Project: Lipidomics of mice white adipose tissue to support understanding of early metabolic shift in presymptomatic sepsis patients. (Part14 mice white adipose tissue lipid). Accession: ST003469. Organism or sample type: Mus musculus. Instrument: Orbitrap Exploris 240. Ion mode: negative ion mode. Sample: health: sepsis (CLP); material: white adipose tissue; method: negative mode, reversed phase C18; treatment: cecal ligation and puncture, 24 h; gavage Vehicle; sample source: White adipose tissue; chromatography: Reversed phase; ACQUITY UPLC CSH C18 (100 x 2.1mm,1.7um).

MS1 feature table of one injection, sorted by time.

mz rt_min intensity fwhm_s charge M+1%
501.904 1.08 1.6e5 5 - -
624.049 1.08 1.4e5 3 - -
566.999 1.08 1.3e5 3 - -
504.310 1.08 1.3e5 3 - -
519.078 1.10 2.9e5 4 - -
662.170 1.10 2.9e5 3 - -
547.939 1.10 1.6e5 3 - -
571.054 1.10 1.6e5 5 - -
505.943 1.10 1.5e5 3 - -
808.261 1.10 1.4e5 4 - -
572.054 1.10 1.3e5 3 - -
666.095 1.10 1.3e5 3 - -
339.200 1.11 5.0e5 7 - -
346.018 1.11 2.7e5 5 - -
549.936 1.11 1.4e5 4 - -
476.278 1.13 1.0e6 3 1 23
533.058 1.14 1.8e5 11 - -
297.244 1.14 1.3e5 4 - -
490.411 1.17 3.4e5 3 1 23
609.038 1.17 3.4e5 5 1 42
255.822 1.17 1.6e5 17 - -
619.932 1.17 1.4e5 4 1 45
590.346 1.18 1.6e5 3 1 28
219.845 1.19 6.9e5 19 - -
504.273 1.19 2.3e5 3 1 28
205.840 1.21 4.3e5 14 - -
207.837 1.21 4.1e5 18 - -
231.917 1.21 1.4e5 30 - -
215.868 1.22 4.8e5 18 - -
225.897 1.22 3.2e5 18 - -
217.866 1.22 3.1e5 14 - -
239.949 1.22 2.8e5 18 - -
229.920 1.22 2.4e5 14 - -
229.874 1.22 2.1e5 19 - -
297.047 1.23 1.9e5 4 1 22
204.974 1.23 1.8e5 19 - -
210.950 1.24 8.2e5 33 - -
341.049 1.24 3.4e5 20 1 13
636.031 1.24 2.4e5 3 1 46
607.077 1.24 1.8e5 4 1 38
626.002 1.24 1.7e5 5 1 57
261.892 1.24 1.5e5 18 - -
256.955 1.25 7.3e5 20 - -
505.980 1.26 2.0e5 3 1 30
371.066 1.26 1.3e5 4 1 35
497.946 1.27 9.1e5 3 1 36
283.031 1.27 5.1e5 4 - -
563.033 1.27 3.4e5 4 1 47
501.940 1.27 2.5e5 3 1 32
571.929 1.28 1.7e5 4 1 52
489.278 1.29 2.8e5 4 1 31
613.045 1.30 1.5e5 3 1 45
257.819 1.30 1.4e5 18 - -
631.970 1.30 1.3e5 3 1 56
221.842 1.32 4.4e5 19 - -
616.361 1.32 1.4e5 4 - -
470.085 1.34 3.0e5 4 1 20
480.114 1.34 1.9e5 5 1 23
446.088 1.35 1.0e6 3 1 28
587.960 1.35 5.5e5 4 1 41
463.095 1.35 4.7e5 3 1 36
579.063 1.35 4.3e5 4 1 37
819.180 1.35 3.5e5 3 1 63
597.988 1.35 3.0e5 3 1 46
430.024 1.35 2.7e5 3 1 34
509.100 1.35 2.1e5 3 - -
692.228 1.35 1.8e5 3 - -
347.171 1.35 1.7e5 3 - -
591.955 1.35 1.6e5 3 3 57
544.997 1.35 1.4e5 6 1 37
298.047 1.36 5.4e5 5 - -
656.250 1.36 5.4e5 3 1 52
499.072 1.36 5.0e5 3 1 45
742.181 1.36 4.7e5 3 1 61
608.318 1.36 4.3e5 3 1 23
299.044 1.36 3.6e5 5 1 21
818.180 1.36 3.2e5 3 - -
670.288 1.36 2.8e5 5 1 31
480.309 1.36 2.7e5 3 1 25
515.956 1.36 2.5e5 6 1 32
581.999 1.36 2.2e5 5 1 48
530.024 1.36 2.0e5 5 1 35
563.069 1.36 2.0e5 3 1 41
434.064 1.36 1.9e5 3 - -
738.275 1.36 1.6e5 4 - -
571.972 1.36 1.5e5 5 - -
449.037 1.36 1.5e5 3 - -
904.111 1.36 1.4e5 3 - -
592.021 1.36 1.3e5 3 1 44
528.309 1.37 1.8e5 3 - -
571.929 1.39 5.6e5 3 1 32
493.133 1.39 3.7e5 3 1 35
512.058 1.39 3.4e5 3 1 36
502.029 1.39 2.3e5 3 - -
522.086 1.39 2.0e5 3 - -
549.015 1.40 1.7e5 3 - -
377.164 1.40 1.6e5 4 - -
567.942 1.40 1.4e5 3 - -
504.027 1.40 1.3e5 3 - -
447.064 1.41 7.0e5 5 1 32
225.008 1.41 5.0e5 5 - -
902.131 1.41 3.7e5 3 - -
962.098 1.41 2.5e5 3 1 68
904.130 1.41 2.1e5 3 - -
281.249 1.41 1.3e5 5 - -
656.020 1.42 8.5e5 5 1 45
203.087 1.42 6.5e5 4 - -
604.042 1.42 5.9e5 5 1 49
452.278 1.42 5.7e5 4 1 32
621.957 1.42 5.1e5 6 1 56
645.073 1.42 4.7e5 5 1 42
551.086 1.42 4.3e5 4 1 45
663.997 1.42 2.8e5 6 1 61
623.029 1.42 2.7e5 5 1 43
203.074 1.42 2.3e5 4 - -
631.987 1.42 1.4e5 5 - -
224.027 1.43 7.7e5 3 - -
240.058 1.43 7.0e5 3 - -
463.095 1.43 6.6e5 3 1 39
619.016 1.43 6.2e5 5 1 37
621.092 1.43 5.9e5 5 1 57
674.025 1.43 5.4e5 5 1 33
583.985 1.43 5.3e5 5 1 42
241.057 1.43 5.2e5 3 - -
225.025 1.43 4.9e5 4 - -
497.093 1.43 4.9e5 4 - -
627.067 1.43 4.7e5 5 1 47
499.090 1.43 4.0e5 3 - -
974.154 1.43 3.9e5 3 1 80
509.101 1.43 3.6e5 4 - -
593.097 1.43 3.5e5 5 1 46
620.091 1.43 3.0e5 5 - -
487.112 1.43 2.7e5 3 - -
641.377 1.43 2.4e5 3 - -
688.039 1.43 2.3e5 5 - -
507.121 1.43 2.2e5 3 1 33
572.384 1.43 2.2e5 4 - -
629.988 1.43 2.1e5 5 - -
1440.273 1.43 2.0e5 3 - -
703.348 1.43 1.8e5 3 - -
201.071 1.43 1.6e5 5 - -
690.036 1.43 1.6e5 5 - -
882.278 1.43 1.6e5 5 - -
1020.160 1.43 1.5e5 3 1 100
698.068 1.43 1.3e5 5 - -
1010.131 1.43 1.3e5 3 - -
645.992 1.45 9.5e5 5 1 53
594.014 1.45 9.1e5 5 1 45
608.989 1.45 5.2e5 5 1 43
549.091 1.45 3.2e5 5 1 53
640.016 1.45 2.3e5 5 1 52
612.999 1.45 2.0e5 5 - -
544.038 1.45 1.6e5 3 - -
630.990 1.45 1.5e5 5 - -
623.955 1.46 6.4e5 6 1 52
556.304 1.46 1.4e5 3 - -
650.045 1.46 1.4e5 5 - -
614.997 1.46 1.4e5 5 - -
647.071 1.47 1.5e5 3 - -
485.338 1.49 7.5e5 3 1 23
506.289 1.50 2.4e5 4 1 32
478.294 1.51 7.4e5 4 1 28
563.033 1.52 1.0e6 4 1 38
462.080 1.52 9.6e5 3 1 19
591.987 1.52 8.1e5 3 1 43
447.064 1.52 3.6e5 3 1 40
225.008 1.52 3.5e5 3 - -
571.929 1.52 2.8e5 5 1 38
466.074 1.52 2.8e5 3 1 22
417.207 1.52 2.0e5 3 - -
436.132 1.52 1.8e5 3 - -
261.892 1.52 1.4e5 31 - -
430.096 1.52 1.3e5 3 1 33
655.976 1.53 2.2e5 4 1 53
637.053 1.53 2.2e5 4 1 65
653.086 1.54 1.5e5 4 1 37
489.277 1.54 1.5e5 4 1 29
627.982 1.55 3.1e5 3 1 40
609.059 1.55 1.7e5 3 1 62
638.011 1.55 1.4e5 3 - -
663.958 1.58 2.2e5 4 1 51
449.043 1.58 1.6e5 5 1 39
521.082 1.58 1.3e5 5 1 36
493.070 1.58 1.3e5 4 1 49
655.062 1.59 5.2e5 4 1 45
673.987 1.59 4.2e5 4 1 47
684.016 1.59 2.4e5 3 1 42
502.137 1.60 1.8e5 23 - -
504.135 1.60 1.4e5 23 1 25
554.346 1.61 1.6e5 4 1 27
217.866 1.62 2.8e5 33 - -
209.834 1.62 1.6e5 24 - -
436.283 1.63 4.6e5 4 1 21
219.175 1.67 3.2e5 5 1 18
257.819 1.67 1.3e5 31 - -
478.134 1.68 5.0e5 3 1 22
232.764 1.68 2.4e5 32 - -
516.108 1.68 1.8e5 3 1 32
514.111 1.68 1.8e5 3 - -
655.976 1.68 1.7e5 7 1 52
